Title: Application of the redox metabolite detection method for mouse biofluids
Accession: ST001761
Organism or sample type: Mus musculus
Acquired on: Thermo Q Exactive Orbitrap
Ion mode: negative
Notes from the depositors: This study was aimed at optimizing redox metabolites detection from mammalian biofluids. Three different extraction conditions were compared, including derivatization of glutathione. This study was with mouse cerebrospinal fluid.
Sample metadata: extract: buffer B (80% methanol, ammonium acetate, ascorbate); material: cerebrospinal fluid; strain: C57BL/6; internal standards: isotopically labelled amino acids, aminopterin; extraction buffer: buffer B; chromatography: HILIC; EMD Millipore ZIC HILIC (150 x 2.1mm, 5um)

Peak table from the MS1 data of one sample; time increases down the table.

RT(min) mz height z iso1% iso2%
2.02 219.940 1.8e4 - - -
2.02 358.881 1.7e4 - - -
2.02 239.129 1.5e4 - - -
2.04 232.925 3.9e4 - - -
2.04 194.940 2.4e4 - - -
2.04 213.150 1.8e4 - - -
2.04 80.012 1.6e4 - - -
2.07 93.019 3.9e4 - - -
2.07 141.056 2.3e4 - - -
2.07 197.155 2.1e4 - - -
2.07 273.025 2.1e4 - - -
2.09 134.048 3.1e4 - - -
2.09 254.031 2.2e4 - - -
2.09 299.027 1.7e4 - - -
2.09 130.051 1.6e4 - - -
2.12 149.010 6.0e4 - - -
2.12 167.038 4.4e4 - - -
2.12 165.997 2.3e4 - - -
2.12 130.993 2.2e4 - - -
2.12 86.025 1.7e4 - - -
2.12 221.082 1.7e4 - - -
2.12 206.163 1.6e4 - - -
2.12 296.041 1.6e4 - - -
2.14 315.036 3.3e4 - - -
2.14 340.031 2.3e4 - - -
2.14 313.057 7.4e4 1 18 -
2.14 243.015 4.9e4 - - -
2.14 166.044 2.7e4 - - -
2.14 116.935 2.2e4 - - -
2.14 170.082 2.0e4 - - -
2.14 112.999 2.0e4 - - -
2.14 259.955 1.8e4 - - -
2.14 295.228 1.6e4 - - -
2.14 121.066 1.5e4 - - -
2.14 372.067 1.5e4 - - -
2.17 166.041 6.3e4 - - -
2.17 200.057 2.3e4 - - -
2.17 166.066 1.9e4 - - -
2.17 183.139 1.8e4 - - -
2.17 96.970 1.7e4 - - -
